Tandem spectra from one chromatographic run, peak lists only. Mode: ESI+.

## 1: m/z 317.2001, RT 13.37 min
data <- data.frame(mz = c(81.071, 91.052, 93.073, 95.086, 97.065, 105.071, 109.066, 119.050, 120.051, 123.118, 131.084, 133.102, 145.101, 147.081, 147.118, 151.112, 155.083, 157.107, 161.094, 169.099, 171.121, 183.123, 211.146, 239.182, 240.192, 267.172),
  i = c(460, 867, 424, 879, 480, 2065, 456, 9999, 964, 1230, 1218, 1089, 1206, 1161, 431, 2210, 436, 839, 734, 573, 553, 500, 569, 456, 468, 790))

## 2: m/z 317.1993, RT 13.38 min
data <- data.frame(mz = c(67.056, 81.070, 91.054, 93.073, 95.085, 99.081, 105.072, 107.083, 109.102, 119.050, 120.054, 123.117, 125.096, 129.068, 131.086, 135.078, 145.102, 147.081, 147.112, 151.111, 157.103, 161.092, 169.102, 173.136, 175.109, 183.118, 185.123, 187.110, 211.150, 225.157, 267.173),
  i = c(457, 1372, 778, 738, 809, 435, 2278, 624, 822, 9999, 901, 1091, 409, 677, 906, 514, 1575, 1701, 523, 2322, 550, 677, 778, 831, 400, 849, 471, 558, 514, 594, 712))

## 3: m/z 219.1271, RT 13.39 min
data <- data.frame(mz = c(81.069, 91.055, 93.068, 95.084, 103.056, 105.072, 107.086, 113.956, 117.071, 119.087, 121.063, 131.086, 132.088, 145.101, 146.101, 158.105, 173.133, 174.132),
  i = c(1505, 1676, 714, 552, 676, 2829, 562, 581, 2820, 1771, 676, 9999, 1257, 3447, 581, 609, 1485, 467))

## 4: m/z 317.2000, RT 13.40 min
data <- data.frame(mz = c(67.055, 81.072, 91.055, 93.070, 95.086, 105.070, 107.087, 109.065, 117.067, 119.049, 120.055, 123.079, 123.117, 125.094, 129.070, 131.087, 133.102, 143.084, 145.102, 147.083, 147.114, 151.114, 155.087, 157.102, 169.099, 171.116, 173.134, 183.116, 187.113, 195.126, 197.142, 219.137, 239.182, 249.174, 257.189, 267.185),
  i = c(553, 1219, 523, 720, 928, 2895, 862, 511, 440, 9999, 612, 482, 785, 410, 476, 1837, 541, 874, 1445, 1207, 434, 1487, 440, 1028, 1117, 826, 2276, 571, 684, 416, 565, 809, 677, 779, 696, 624))

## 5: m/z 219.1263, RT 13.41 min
data <- data.frame(mz = c(79.052, 81.071, 91.057, 93.070, 95.091, 105.068, 107.083, 116.059, 117.071, 119.091, 121.064, 129.067, 131.085, 132.089, 145.099, 157.100, 171.121, 173.132),
  i = c(520, 1025, 1080, 506, 405, 1120, 749, 547, 2442, 857, 870, 432, 9999, 682, 3806, 499, 472, 2827))

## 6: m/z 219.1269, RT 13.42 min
data <- data.frame(mz = c(67.056, 79.055, 81.067, 91.055, 93.071, 105.068, 106.073, 107.087, 117.070, 119.086, 121.066, 131.086, 132.091, 144.095, 145.102, 146.101, 149.061, 159.119, 173.134, 177.093, 201.133),
  i = c(612, 424, 543, 689, 1301, 1816, 591, 494, 4118, 2561, 473, 9999, 1698, 431, 3889, 578, 773, 578, 2345, 494, 515))

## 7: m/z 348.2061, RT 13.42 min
data <- data.frame(mz = c(81.070, 93.073, 105.071, 107.081, 113.064, 119.086, 121.104, 131.086, 132.090, 133.102, 137.059, 145.103, 146.106, 159.121, 160.124, 171.118, 173.132, 175.148, 183.117, 185.131, 187.151, 188.141, 197.134, 198.139, 211.152, 219.137, 225.128, 239.180, 249.171, 250.167, 267.177, 268.187, 285.186, 286.187, 313.181, 331.187),
  i = c(752, 555, 2225, 530, 648, 1202, 654, 4074, 826, 1301, 654, 9999, 1159, 918, 641, 666, 4074, 2510, 629, 1399, 1485, 549, 3791, 573, 783, 740, 586, 1633, 2225, 734, 2189, 807, 9311, 2120, 1639, 1190))

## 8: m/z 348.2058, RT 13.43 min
data <- data.frame(mz = c(81.072, 93.069, 95.088, 105.070, 107.085, 119.089, 123.082, 131.087, 132.089, 133.100, 145.103, 146.108, 147.111, 157.099, 159.114, 167.108, 173.132, 174.138, 175.150, 185.129, 187.149, 197.134, 211.115, 211.149, 219.136, 225.131, 239.182, 240.187, 249.164, 250.163, 267.175, 268.183, 285.186, 286.186, 313.179, 331.193),
  i = c(681, 478, 707, 2697, 588, 1014, 458, 4934, 749, 1523, 9999, 1861, 577, 676, 551, 489, 4914, 900, 3349, 1950, 1716, 2558, 1040, 1133, 577, 655, 1648, 541, 2651, 811, 5092, 1332, 8173, 1788, 1861, 811))

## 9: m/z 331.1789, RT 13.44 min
data <- data.frame(mz = c(79.054, 91.054, 93.071, 95.086, 105.071, 107.090, 117.069, 119.087, 131.086, 132.086, 133.101, 137.060, 139.073, 145.101, 146.102, 147.112, 159.116, 169.104, 173.133, 174.136, 175.149, 183.116, 185.131, 186.140, 187.152, 197.134, 209.141, 211.143, 219.133, 221.133, 239.178, 249.162, 267.179, 285.188, 286.190, 287.195),
  i = c(507, 572, 837, 1405, 2759, 1257, 933, 1925, 4826, 529, 2649, 499, 533, 9999, 776, 958, 1400, 447, 4206, 1102, 1535, 551, 919, 520, 1223, 2030, 529, 477, 832, 551, 1496, 1565, 1227, 2702, 646, 546))

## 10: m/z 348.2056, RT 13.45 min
data <- data.frame(mz = c(79.054, 95.086, 105.069, 111.045, 119.086, 120.093, 131.086, 133.101, 137.061, 145.102, 146.108, 153.093, 159.116, 173.135, 174.139, 175.148, 176.153, 183.124, 185.136, 187.149, 197.132, 198.133, 211.147, 219.140, 239.179, 249.166, 250.171, 267.177, 268.179, 285.186, 286.195, 313.176, 331.194),
  i = c(422, 500, 2142, 433, 767, 528, 3896, 1273, 440, 9999, 1066, 464, 1115, 3349, 710, 1991, 408, 738, 749, 858, 2744, 742, 654, 436, 1744, 1980, 404, 2385, 823, 7060, 1449, 1066, 820))

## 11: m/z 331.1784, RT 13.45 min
data <- data.frame(mz = c(93.069, 95.087, 97.029, 105.070, 107.083, 111.049, 117.070, 119.084, 121.063, 121.101, 123.080, 131.084, 132.088, 133.103, 137.062, 143.087, 145.102, 146.106, 147.117, 159.119, 173.134, 174.135, 175.147, 183.123, 185.130, 187.150, 197.136, 198.135, 211.147, 219.137, 239.180, 249.164, 257.186, 267.174, 285.186, 286.194),
  i = c(649, 1121, 549, 3530, 725, 635, 1545, 1503, 830, 868, 706, 3921, 649, 2834, 601, 639, 9999, 1059, 1255, 964, 6332, 1131, 1627, 625, 973, 1274, 1255, 625, 711, 563, 1698, 1283, 730, 1999, 2480, 577))

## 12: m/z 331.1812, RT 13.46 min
data <- data.frame(mz = c(81.070, 91.054, 93.071, 95.086, 105.070, 107.086, 117.071, 119.089, 121.111, 123.078, 125.096, 131.085, 133.101, 137.060, 145.102, 146.106, 147.118, 159.116, 171.117, 173.102, 173.134, 174.139, 175.148, 183.119, 185.133, 187.148, 197.133, 203.107, 211.115, 211.148, 219.137, 239.178, 249.162, 267.173, 285.187, 286.181),
  i = c(831, 644, 933, 950, 4970, 1312, 1426, 2195, 775, 984, 729, 5327, 2160, 752, 9999, 2036, 1120, 1691, 1097, 854, 6811, 1131, 2324, 843, 1256, 2602, 1849, 916, 588, 1238, 707, 1572, 2262, 1952, 3032, 1097))

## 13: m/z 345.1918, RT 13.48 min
data <- data.frame(mz = c(93.069, 95.085, 105.070, 107.084, 117.072, 119.087, 121.100, 131.087, 132.090, 133.102, 135.083, 143.085, 145.100, 146.104, 147.077, 147.118, 149.099, 157.100, 159.116, 163.073, 171.115, 173.133, 174.133, 177.093, 187.147, 197.133, 211.110, 211.151, 219.134, 239.179, 249.166, 267.175, 268.177, 285.186, 295.161, 313.182),
  i = c(2583, 1523, 2998, 1473, 2834, 2744, 1191, 8041, 1402, 1877, 908, 1120, 6991, 1604, 1272, 1110, 1080, 1291, 1382, 908, 1514, 9999, 1402, 1140, 2119, 2946, 1110, 1816, 2815, 3078, 2544, 4196, 928, 4772, 868, 1301))

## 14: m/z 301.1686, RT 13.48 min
data <- data.frame(mz = c(81.071, 93.069, 95.086, 105.070, 107.084, 109.112, 117.071, 119.087, 121.130, 131.086, 133.100, 143.087, 145.102, 147.112, 163.076, 173.133, 175.116, 177.090, 179.114, 183.114, 187.157, 191.105, 197.141, 199.146, 201.130, 215.150, 219.144, 239.175, 257.192),
  i = c(1116, 913, 1067, 1881, 888, 487, 2973, 2573, 413, 4553, 1086, 1036, 3410, 993, 987, 9999, 413, 561, 420, 611, 407, 888, 617, 697, 592, 666, 2042, 1271, 469))

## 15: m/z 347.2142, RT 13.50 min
data <- data.frame(mz = c(81.069, 93.071, 95.088, 105.071, 107.084, 117.069, 119.087, 125.102, 131.085, 133.101, 145.103, 146.106, 147.114, 149.096, 157.099, 159.116, 171.115, 173.135, 174.134, 175.150, 185.134, 187.150, 197.135, 199.139, 201.122, 211.143, 239.181, 249.161, 267.174, 268.169, 269.182, 285.188, 286.182, 303.231, 313.184, 331.190),
  i = c(1592, 1015, 1378, 3322, 1293, 1282, 2734, 1196, 7372, 3205, 9999, 1774, 2800, 1880, 1752, 1677, 1132, 5737, 1485, 1987, 1196, 2372, 3205, 1421, 1410, 1153, 2585, 3259, 4113, 1709, 1058, 6601, 1036, 983, 1261, 1025))

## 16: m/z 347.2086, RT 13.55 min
data <- data.frame(mz = c(79.052, 91.051, 93.071, 95.091, 105.069, 106.075, 107.086, 111.078, 115.079, 119.086, 121.067, 121.102, 122.066, 122.103, 131.085, 132.090, 133.101, 145.101, 147.082, 147.115, 149.095, 150.097, 157.098, 159.114, 163.082, 171.119, 172.114, 173.130, 185.133, 197.130, 249.173, 267.175, 268.175, 277.158, 285.190, 301.217),
  i = c(1119, 1376, 3781, 1465, 4440, 850, 1902, 1521, 962, 2080, 4194, 5937, 1096, 1499, 9999, 1286, 2450, 2695, 1387, 2002, 6049, 2383, 2181, 1107, 939, 906, 1029, 917, 861, 962, 1276, 1577, 1152, 917, 2025, 984))

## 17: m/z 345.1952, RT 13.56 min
data <- data.frame(mz = c(79.055, 81.069, 91.052, 93.069, 95.086, 97.105, 105.069, 107.084, 117.073, 119.087, 121.065, 121.103, 122.070, 129.072, 131.086, 132.089, 143.088, 145.101, 147.116, 149.096, 150.099, 155.090, 157.100, 159.117, 169.104, 171.115, 173.131, 175.119, 185.137, 197.126, 199.112, 239.180, 249.169, 267.176, 277.159, 295.166),
  i = c(579, 601, 1119, 3447, 1114, 579, 3288, 2311, 579, 1622, 3986, 5576, 541, 519, 9999, 934, 546, 1540, 1125, 6596, 1196, 825, 1141, 584, 595, 1797, 912, 595, 1677, 797, 612, 677, 661, 879, 1775, 666))

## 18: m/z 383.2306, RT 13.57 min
data <- data.frame(mz = c(79.052, 93.070, 107.084, 125.060, 161.102, 161.140, 171.108, 177.167, 181.156, 217.123, 227.174, 241.188, 245.158, 255.171, 259.202, 269.193, 273.185, 277.215, 278.220, 287.199, 288.203, 291.200, 297.183, 301.225, 304.196, 305.211, 306.211, 315.195, 316.193, 319.228, 320.234, 329.211, 333.204, 347.220, 348.232, 365.222),
  i = c(1284, 1711, 1340, 4289, 1284, 1239, 1813, 1227, 1306, 2241, 1734, 1295, 1306, 1914, 1396, 4482, 3164, 3401, 1317, 7758, 2004, 2466, 2420, 1847, 1824, 9999, 1431, 8266, 1239, 2759, 1329, 1836, 1487, 8163, 1780, 1227))

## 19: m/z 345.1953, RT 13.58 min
data <- data.frame(mz = c(81.072, 83.091, 91.055, 93.071, 95.086, 97.100, 105.071, 107.087, 119.087, 121.066, 121.101, 131.085, 132.094, 135.044, 143.085, 145.103, 147.114, 149.095, 157.104, 159.117, 161.096, 169.099, 171.113, 173.098, 173.134, 177.088, 183.115, 185.136, 201.120, 213.125, 217.130, 239.179, 249.159, 267.172, 277.154, 295.169),
  i = c(660, 676, 1044, 3288, 683, 698, 5346, 1666, 1651, 3086, 6562, 9999, 735, 878, 1277, 2259, 1156, 7778, 2274, 1501, 721, 976, 2042, 1449, 1261, 953, 1036, 946, 646, 638, 735, 1133, 1231, 2395, 2178, 1149))

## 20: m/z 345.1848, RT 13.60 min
data <- data.frame(mz = c(93.070, 95.083, 105.069, 106.076, 107.085, 117.070, 119.086, 121.066, 121.101, 122.103, 123.083, 131.086, 133.097, 135.042, 135.077, 145.102, 147.076, 149.099, 157.098, 159.120, 163.071, 169.104, 171.115, 173.132, 177.100, 183.116, 185.132, 199.109, 211.145, 219.139, 225.129, 239.177, 249.163, 267.173, 277.156, 295.174),
  i = c(2573, 1455, 3259, 775, 1695, 2164, 2441, 3164, 6083, 811, 1316, 9999, 1060, 921, 753, 3581, 826, 5151, 1257, 796, 994, 884, 1637, 6967, 1206, 892, 1462, 1001, 1506, 1878, 789, 1096, 804, 2054, 2179, 994))

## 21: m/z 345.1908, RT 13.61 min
data <- data.frame(mz = c(79.055, 93.071, 97.099, 105.070, 107.087, 117.070, 118.071, 119.087, 121.065, 121.102, 123.081, 131.087, 132.091, 133.102, 135.081, 143.085, 145.101, 147.081, 147.119, 149.095, 157.102, 159.119, 171.120, 173.098, 173.133, 174.140, 175.111, 177.090, 185.132, 187.139, 197.143, 211.111, 219.138, 239.178, 267.176, 295.169),
  i = c(1111, 3252, 883, 2729, 1949, 3076, 824, 1258, 1427, 3274, 898, 8564, 1148, 1045, 1030, 1398, 4665, 831, 1339, 2539, 1096, 1214, 1361, 1221, 9999, 1346, 964, 1376, 1670, 994, 1119, 1273, 2104, 2472, 1243, 994))

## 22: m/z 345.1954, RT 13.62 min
data <- data.frame(mz = c(81.071, 93.071, 95.086, 105.071, 107.084, 111.080, 117.071, 119.087, 121.067, 121.102, 125.098, 131.086, 132.088, 133.104, 143.084, 145.101, 147.118, 149.095, 159.117, 161.095, 163.078, 171.120, 173.134, 174.140, 177.090, 183.115, 185.131, 191.101, 199.112, 201.135, 211.113, 213.131, 219.136, 239.182, 249.163, 267.176),
  i = c(798, 3181, 900, 2522, 2273, 766, 2866, 2350, 1526, 2049, 741, 9291, 894, 868, 709, 4917, 760, 1717, 1846, 951, 1482, 1265, 9999, 1634, 1775, 1431, 1130, 741, 951, 900, 1411, 773, 1858, 1105, 817, 2478))

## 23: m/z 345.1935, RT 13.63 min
data <- data.frame(mz = c(93.072, 95.085, 105.072, 107.087, 117.071, 119.085, 121.067, 121.103, 131.085, 132.088, 133.107, 135.080, 143.086, 145.101, 146.107, 147.079, 149.097, 157.106, 159.115, 163.076, 171.117, 173.133, 174.137, 175.112, 177.092, 183.114, 185.138, 199.113, 201.127, 211.113, 219.138, 239.180, 249.168, 267.176, 285.187, 295.171),
  i = c(1650, 623, 1046, 1603, 3862, 1379, 632, 799, 8905, 837, 1041, 1222, 642, 4038, 837, 599, 1260, 823, 1065, 837, 1550, 9999, 1332, 571, 723, 675, 656, 690, 585, 770, 1608, 1279, 789, 2915, 594, 647))

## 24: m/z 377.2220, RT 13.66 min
data <- data.frame(mz = c(81.072, 95.084, 105.066, 109.102, 121.066, 121.098, 131.088, 137.134, 145.057, 147.080, 148.083, 155.128, 157.095, 159.081, 161.119, 163.072, 163.155, 173.135, 185.121, 187.114, 189.127, 201.153, 215.137, 215.167, 219.150, 237.174, 239.174, 251.147, 257.193, 267.177, 273.182, 283.177, 285.188, 299.200, 303.199, 331.220),
  i = c(451, 1045, 507, 522, 2051, 1069, 950, 1932, 594, 9999, 1219, 467, 626, 475, 546, 736, 784, 1608, 459, 966, 633, 626, 491, 491, 728, 491, 974, 459, 736, 705, 649, 570, 1180, 776, 1362, 713))

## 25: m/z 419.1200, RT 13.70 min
data <- data.frame(mz = c(267.095, 358.099, 361.083, 361.127, 371.094, 374.183, 386.098, 389.084, 390.092, 403.098, 404.133),
  i = c(2940, 3234, 3823, 4115, 2881, 3586, 5000, 9999, 5000, 3647, 8057))

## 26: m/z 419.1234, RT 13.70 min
data <- data.frame(mz = c(159.119, 199.047, 343.071, 355.103, 358.096, 361.093, 363.097, 371.076, 372.079, 373.094, 386.108, 387.110, 388.183, 389.087, 403.102, 404.115),
  i = c(2555, 2966, 2694, 2235, 3423, 2510, 3606, 3789, 2374, 4974, 6572, 2647, 2282, 9999, 4791, 7804))

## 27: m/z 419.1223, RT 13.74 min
data <- data.frame(mz = c(343.081, 355.092, 357.106, 358.105, 359.109, 361.095, 362.095, 371.076, 372.084, 373.090, 374.098, 375.104, 385.091, 386.101, 387.103, 388.115, 389.088, 390.093, 403.105, 404.111, 405.115),
  i = c(997, 824, 425, 2371, 611, 2963, 650, 2402, 614, 3148, 751, 471, 559, 7331, 1836, 480, 9999, 2070, 2186, 7747, 1690))

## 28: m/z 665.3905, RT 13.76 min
data <- data.frame(mz = c(175.148, 219.139, 287.198, 315.196, 316.201, 333.207, 334.210),
  i = c(1103, 1542, 1313, 9999, 2074, 2722, 597))

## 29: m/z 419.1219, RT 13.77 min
data <- data.frame(mz = c(343.084, 355.080, 357.063, 357.101, 358.102, 359.098, 361.092, 362.095, 371.073, 372.081, 373.097, 374.091, 375.103, 385.089, 386.100, 387.104, 389.087, 390.091, 403.104, 404.112, 405.113),
  i = c(944, 1191, 549, 475, 2770, 653, 3791, 681, 2639, 787, 2582, 820, 718, 705, 7168, 2080, 9999, 1834, 2838, 8275, 1590))

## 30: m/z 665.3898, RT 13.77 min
data <- data.frame(mz = c(175.151, 219.140, 287.201, 315.195, 316.198, 317.207, 333.207, 334.207),
  i = c(586, 1604, 1326, 9999, 2091, 409, 2768, 691))

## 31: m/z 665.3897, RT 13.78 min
data <- data.frame(mz = c(175.148, 219.138, 287.200, 315.196, 316.200, 317.208, 333.206, 334.211),
  i = c(556, 1377, 1492, 9999, 2065, 504, 2983, 602))

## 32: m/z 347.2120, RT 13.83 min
data <- data.frame(mz = c(81.070, 93.072, 95.085, 105.071, 107.090, 109.102, 119.046, 119.087, 121.064, 123.118, 131.087, 132.090, 133.103, 135.118, 143.087, 145.103, 146.104, 149.136, 151.114, 152.117, 157.100, 159.117, 171.119, 185.131, 187.110, 187.147, 189.102, 201.095, 211.149, 225.166, 251.180, 261.164, 269.192, 270.196, 279.173, 297.188),
  i = c(1064, 835, 1677, 5024, 897, 871, 1114, 3176, 1028, 1981, 9999, 1160, 1348, 577, 1089, 2734, 826, 1317, 5995, 861, 1175, 2047, 1920, 1003, 770, 593, 547, 942, 846, 547, 2512, 648, 4062, 1282, 1033, 917))

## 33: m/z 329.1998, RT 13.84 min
data <- data.frame(mz = c(81.070, 93.071, 95.085, 105.070, 106.073, 107.085, 109.029, 109.068, 109.100, 119.053, 119.085, 121.070, 121.100, 123.116, 125.094, 131.086, 133.102, 145.101, 149.132, 151.112, 152.116, 157.106, 159.117, 169.102, 171.121, 173.098, 173.122, 177.127, 183.122, 195.115, 199.109, 201.089, 223.145, 251.182, 269.193, 270.190),
  i = c(2502, 3254, 1863, 9525, 1074, 1983, 954, 1329, 2193, 2434, 3635, 1540, 1374, 3869, 887, 9999, 2043, 1705, 2929, 8900, 1284, 887, 1149, 1953, 1097, 894, 909, 1232, 887, 1645, 1172, 1180, 1345, 2405, 8007, 1855))

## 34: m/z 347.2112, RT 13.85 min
data <- data.frame(mz = c(81.069, 93.070, 95.087, 105.071, 107.087, 109.102, 119.050, 119.086, 121.066, 123.117, 125.096, 131.086, 132.089, 133.100, 143.087, 145.103, 146.104, 149.133, 150.132, 151.113, 152.115, 157.104, 159.119, 171.119, 173.098, 177.128, 187.114, 195.121, 197.133, 201.089, 211.146, 251.181, 269.192, 270.194, 279.174, 297.186),
  i = c(1207, 851, 1312, 3952, 606, 807, 1080, 3125, 814, 1894, 476, 9999, 978, 971, 821, 1985, 579, 2042, 451, 5034, 433, 672, 1406, 1365, 474, 816, 954, 499, 459, 855, 448, 2029, 5126, 1046, 915, 742))

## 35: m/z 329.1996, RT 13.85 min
data <- data.frame(mz = c(81.069, 93.070, 95.085, 105.071, 106.076, 107.085, 109.099, 119.049, 119.085, 121.067, 121.103, 123.119, 131.086, 132.090, 133.100, 135.117, 143.085, 145.102, 149.132, 151.112, 152.116, 157.100, 159.117, 171.117, 173.097, 183.121, 187.111, 195.120, 197.132, 199.112, 201.092, 209.133, 223.147, 251.180, 269.189, 270.193),
  i = c(2386, 2038, 1595, 6606, 654, 1815, 1286, 3259, 2719, 1064, 925, 3484, 9999, 813, 1927, 707, 972, 1036, 2922, 6288, 660, 880, 1560, 1172, 1025, 613, 657, 1356, 640, 768, 1632, 869, 1345, 1598, 6630, 1763))

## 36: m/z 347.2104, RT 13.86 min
data <- data.frame(mz = c(81.070, 93.070, 95.087, 105.071, 106.075, 107.086, 109.102, 119.050, 119.086, 121.065, 121.101, 123.116, 131.086, 132.090, 133.101, 143.089, 145.103, 149.133, 151.112, 152.114, 157.102, 159.117, 171.118, 177.126, 187.112, 195.117, 201.091, 209.133, 219.137, 251.180, 269.190, 270.196, 279.174, 297.184),
  i = c(942, 742, 938, 5346, 410, 795, 715, 748, 2614, 662, 482, 1821, 9999, 840, 967, 527, 2003, 1936, 4765, 615, 626, 1532, 1192, 633, 768, 534, 1009, 515, 414, 1288, 5829, 1030, 862, 862))

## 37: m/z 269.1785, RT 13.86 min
data <- data.frame(mz = c(79.054, 81.069, 91.054, 93.069, 95.084, 105.070, 106.073, 107.086, 109.068, 109.107, 119.044, 119.085, 123.117, 131.085, 133.098, 135.108, 142.079, 151.110, 155.089, 157.100, 159.118, 169.109, 171.116, 181.103, 183.115, 195.115, 197.131, 209.123, 223.145, 251.181),
  i = c(665, 2590, 614, 937, 1210, 9999, 767, 1040, 784, 733, 545, 403, 2085, 1335, 415, 415, 500, 1835, 670, 812, 534, 597, 801, 477, 500, 659, 466, 545, 540, 523))

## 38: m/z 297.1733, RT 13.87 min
data <- data.frame(mz = c(67.056, 79.054, 81.070, 91.054, 93.070, 94.076, 95.049, 95.087, 105.070, 106.072, 107.088, 109.067, 109.103, 115.060, 119.049, 119.085, 123.118, 131.086, 132.085, 133.103, 143.083, 151.113, 152.117, 157.103, 169.101, 171.118, 181.101, 195.114, 199.110, 200.118, 209.136, 219.120, 251.176, 261.167, 269.201),
  i = c(462, 445, 4504, 556, 3618, 404, 606, 1216, 3274, 754, 1703, 606, 1006, 503, 729, 606, 1979, 9999, 688, 2494, 655, 7680, 556, 771, 895, 1566, 561, 696, 919, 412, 519, 408, 449, 771, 404))

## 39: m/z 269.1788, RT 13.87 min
data <- data.frame(mz = c(79.055, 81.071, 91.054, 93.072, 95.049, 95.083, 105.070, 106.075, 107.087, 109.062, 109.100, 119.086, 121.068, 123.118, 131.087, 133.100, 135.117, 143.090, 145.103, 151.113, 157.102, 159.113, 169.099, 171.117, 180.096, 181.102, 195.121, 197.130, 209.143, 211.144, 251.178),
  i = c(469, 2759, 939, 1180, 570, 1355, 9999, 710, 1373, 851, 895, 715, 557, 2062, 2013, 1465, 504, 737, 732, 1833, 943, 618, 820, 789, 412, 456, 776, 443, 623, 526, 921))

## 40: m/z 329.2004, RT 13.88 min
data <- data.frame(mz = c(81.070, 93.070, 95.086, 105.070, 106.074, 107.086, 109.027, 109.101, 119.050, 119.086, 121.066, 123.118, 131.087, 132.091, 133.103, 135.117, 143.086, 145.102, 149.132, 151.113, 152.117, 157.101, 159.116, 169.101, 171.117, 173.097, 177.128, 187.114, 195.116, 199.112, 201.094, 223.149, 251.178, 269.191, 270.193, 279.176),
  i = c(2568, 2322, 2106, 9687, 1257, 2190, 852, 1694, 2878, 3000, 1889, 4558, 9999, 1412, 1774, 1031, 878, 1457, 4401, 7743, 857, 1167, 1716, 1074, 1349, 1517, 1086, 1119, 1577, 931, 1990, 971, 2284, 9779, 2149, 859))

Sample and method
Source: Eremophila pungens
Acquired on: micrOTOF-Q II
Study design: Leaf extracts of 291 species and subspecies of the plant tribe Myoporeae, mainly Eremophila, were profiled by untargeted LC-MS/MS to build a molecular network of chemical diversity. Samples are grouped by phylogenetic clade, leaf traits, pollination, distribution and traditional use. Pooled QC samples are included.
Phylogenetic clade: h12
Setting: eremean
Material: leaf extract
Project: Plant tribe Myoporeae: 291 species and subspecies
